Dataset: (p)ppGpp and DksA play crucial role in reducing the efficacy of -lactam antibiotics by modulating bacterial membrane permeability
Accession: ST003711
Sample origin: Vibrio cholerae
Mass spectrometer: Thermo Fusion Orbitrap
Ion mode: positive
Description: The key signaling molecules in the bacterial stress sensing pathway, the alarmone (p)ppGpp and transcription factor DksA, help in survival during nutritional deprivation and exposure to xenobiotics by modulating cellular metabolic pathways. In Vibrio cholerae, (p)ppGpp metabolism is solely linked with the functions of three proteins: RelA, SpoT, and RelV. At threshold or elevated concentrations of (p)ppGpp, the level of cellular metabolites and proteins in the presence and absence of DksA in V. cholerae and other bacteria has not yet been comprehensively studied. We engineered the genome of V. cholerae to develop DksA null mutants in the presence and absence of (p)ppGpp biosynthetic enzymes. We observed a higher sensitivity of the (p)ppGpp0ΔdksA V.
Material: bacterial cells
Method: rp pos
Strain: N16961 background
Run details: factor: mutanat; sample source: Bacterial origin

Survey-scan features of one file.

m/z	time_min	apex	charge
231.1591	8.76	1.2e4	-
159.9692	8.76	1.0e4	-
109.0649	8.76	9.1e3	-
81.0172	8.76	7.2e3	-
252.1806	8.79	3.8e4	-
225.1097	8.79	3.7e4	-
207.1592	8.79	1.7e4	-
285.1911	8.79	1.7e4	-
123.0805	8.79	1.0e4	-
318.1443	8.79	6.8e3	-
158.9631	8.79	6.3e3	-
235.1540	8.82	3.8e4	-
239.1279	8.82	2.4e4	-
183.1372	8.82	2.1e4	-
286.1650	8.82	1.9e4	-
151.0754	8.82	1.7e4	-
205.1201	8.82	1.5e4	-
206.1023	8.82	1.4e4	-
333.3000	8.82	1.2e4	-
359.2106	8.82	8.6e3	-
221.1164	8.82	8.2e3	-
100.1122	8.82	6.9e3	-
81.0530	8.82	6.2e3	-
203.1795	8.82	4.8e3	-
179.1067	8.85	3.4e4	-
155.1067	8.85	2.9e4	-
291.1202	8.85	2.1e4	-
442.3010	8.85	1.2e4	-
563.1616	8.85	1.1e4	-
256.1544	8.85	9.0e3	-
171.1014	8.85	8.0e3	-
172.9787	8.85	7.3e3	-
233.0767	8.85	7.3e3	-
185.0807	8.85	7.2e3	-
299.2468	8.85	6.0e3	-
150.0156	8.85	5.0e3	-
183.0992	8.88	3.4e4	-
197.1173	8.88	3.1e4	-
236.0717	8.88	2.8e4	-
294.1700	8.88	2.7e4	-
214.0896	8.88	2.4e4	-
74.0602	8.88	1.6e4	-
181.1222	8.88	1.2e4	-
173.9848	8.88	9.8e3	-
122.9295	8.88	8.3e3	-
247.2268	8.88	8.0e3	-
307.1130	8.88	6.6e3	-
197.1900	8.88	6.6e3	-
256.0792	8.88	6.5e3	-
449.1142	8.88	5.2e3	-
141.0659	8.88	5.2e3	-
293.1358	8.91	3.3e4	-
177.0889	8.91	1.6e4	-
263.1253	8.91	1.1e4	-
175.9852	8.91	1.0e4	-
177.0071	8.91	7.7e3	-
116.1071	8.91	5.7e3	-
748.1933	8.94	2.9e4	-
80.9480	8.94	1.8e4	-
394.3470	8.94	7.9e3	-
401.1596	8.97	3.2e4	-
205.1435	8.97	3.1e4	-
185.1173	8.97	3.0e4	-
214.1802	8.97	2.9e4	-
455.1314	8.97	2.2e4	-
140.0319	8.97	1.3e4	-
165.0911	8.97	1.0e4	-
199.1327	8.97	1.0e4	-
212.0530	8.97	7.8e3	-
441.2977	9.00	3.4e4	-
419.1701	9.00	2.5e4	-
275.1252	9.00	1.6e4	-
277.1046	9.00	1.5e4	-
225.1486	9.00	1.4e4	-
186.2216	9.00	1.2e4	-
253.1432	9.00	1.1e4	-
207.1369	9.00	1.0e4	-
259.2269	9.00	7.1e3	-
235.0966	9.00	6.5e3	-
184.0580	9.03	3.6e4	-
225.0886	9.03	1.1e4	-
239.1281	9.03	1.0e4	-
306.3004	9.03	6.2e3	-
255.1955	9.03	5.4e3	-
116.0530	9.03	4.7e3	-
203.1066	9.06	3.0e4	-
189.0887	9.06	1.2e4	-
302.1599	9.06	8.6e3	-
205.1221	9.06	7.3e3	-
167.0227	9.06	6.8e3	-
205.9877	9.09	2.4e4	-
307.1158	9.09	1.7e4	-
229.1200	9.09	1.2e4	-
243.0992	9.09	8.9e3	-
171.1016	9.09	8.3e3	-
179.1043	9.11	2.2e4	-
163.1118	9.11	1.1e4	-
181.1223	9.11	1.0e4	-
235.1302	9.11	9.3e3	-
221.1172	9.11	8.3e3	-
265.2527	9.11	4.7e3	-
169.1223	9.14	2.7e4	-
109.0761	9.14	9.9e3	-
315.1567	9.14	8.5e3	-
303.1202	9.14	6.9e3	-
133.9617	9.14	6.9e3	-
136.1050	9.14	6.5e3	-
163.9876	9.14	6.4e3	-
239.0890	9.14	5.7e3	-
116.0166	9.14	5.3e3	-
191.1642	9.17	3.8e4	-
157.0836	9.17	3.3e4	-
279.1203	9.17	3.2e4	-
401.1596	9.17	2.6e4	-
163.0390	9.17	2.6e4	-
251.1283	9.17	2.0e4	-
257.1147	9.17	1.6e4	-
257.0785	9.17	1.5e4	-
265.1410	9.17	9.0e3	-
185.0809	9.17	6.7e3	-
231.1356	9.17	6.4e3	-
253.1799	9.17	6.4e3	-
259.1305	9.17	6.3e3	-
82.9450	9.17	6.3e3	-
193.1223	9.20	2.7e4	-
115.1118	9.20	2.0e4	-
452.2773	9.20	1.6e4	-
235.1332	9.20	1.4e4	-
215.1045	9.20	1.4e4	-
288.1806	9.20	1.1e4	-
120.0198	9.20	9.3e3	-
282.2792	9.20	8.1e3	-
305.1359	9.23	2.3e4	-
187.1329	9.23	1.7e4	-
94.0653	9.23	1.3e4	-
70.9806	9.23	6.6e3	-
207.1591	9.23	5.5e3	-
249.1488	9.26	2.7e4	-
283.1177	9.26	2.2e4	-
299.1247	9.26	1.6e4	-
137.0962	9.26	1.3e4	-
229.1799	9.26	7.2e3	-
161.0961	9.26	7.1e3	-
164.1046	9.26	6.8e3	-
225.1850	9.26	6.7e3	-
179.1431	9.29	3.8e4	-
279.0934	9.29	2.2e4	-
121.1013	9.29	1.7e4	-
243.1356	9.29	1.5e4	-
185.0961	9.29	1.4e4	-
231.1000	9.29	1.3e4	-
241.1799	9.29	1.2e4	-
218.0281	9.29	6.4e3	-
217.1199	9.32	3.7e4	-
261.1460	9.32	3.6e4	-
245.1147	9.32	3.6e4	-
105.0398	9.32	7.8e3	-
225.1486	9.35	3.8e4	-
504.3061	9.35	3.0e4	-
150.1125	9.35	3.0e4	-
278.2690	9.35	2.5e4	-
205.1224	9.35	1.7e4	-
207.1380	9.35	1.2e4	-
335.1653	9.35	8.6e3	-
174.1278	9.35	8.2e3	-
736.5124	9.35	8.1e3	-
267.1592	9.38	3.8e4	-
177.1274	9.38	2.5e4	-
167.1431	9.41	1.5e4	-
214.2529	9.44	2.4e4	-
488.3591	9.44	2.1e4	-
467.1592	9.44	1.4e4	-
118.0686	9.44	9.6e3	-
560.3670	9.47	2.6e4	-
478.1465	9.47	6.6e3	-
87.0442	9.50	2.8e4	-
233.1519	9.50	1.2e4	-
341.3163	9.53	3.3e4	-
235.1330	9.53	3.2e4	-
158.1540	9.53	2.8e4	-
165.1274	9.53	2.6e4	-
263.0562	9.53	2.1e4	-
332.2796	9.53	1.8e4	-
183.1380	9.53	1.6e4	-
107.9669	9.53	1.5e4	-
289.1801	9.53	8.4e3	-
256.2352	9.53	6.5e3	-
321.1308	9.56	3.1e4	-
233.1148	9.56	2.4e4	-
239.1251	9.56	1.3e4	-
151.0452	9.56	1.2e4	-
584.4733	9.56	1.1e4	-
207.1367	9.56	9.7e3	-
255.0588	9.59	3.1e4	-
501.3761	9.59	1.9e4	-
234.0972	9.59	1.7e4	-
147.1200	9.59	1.5e4	-
194.1175	9.59	1.5e4	-
193.1223	9.59	1.4e4	-
245.1511	9.59	1.3e4	-
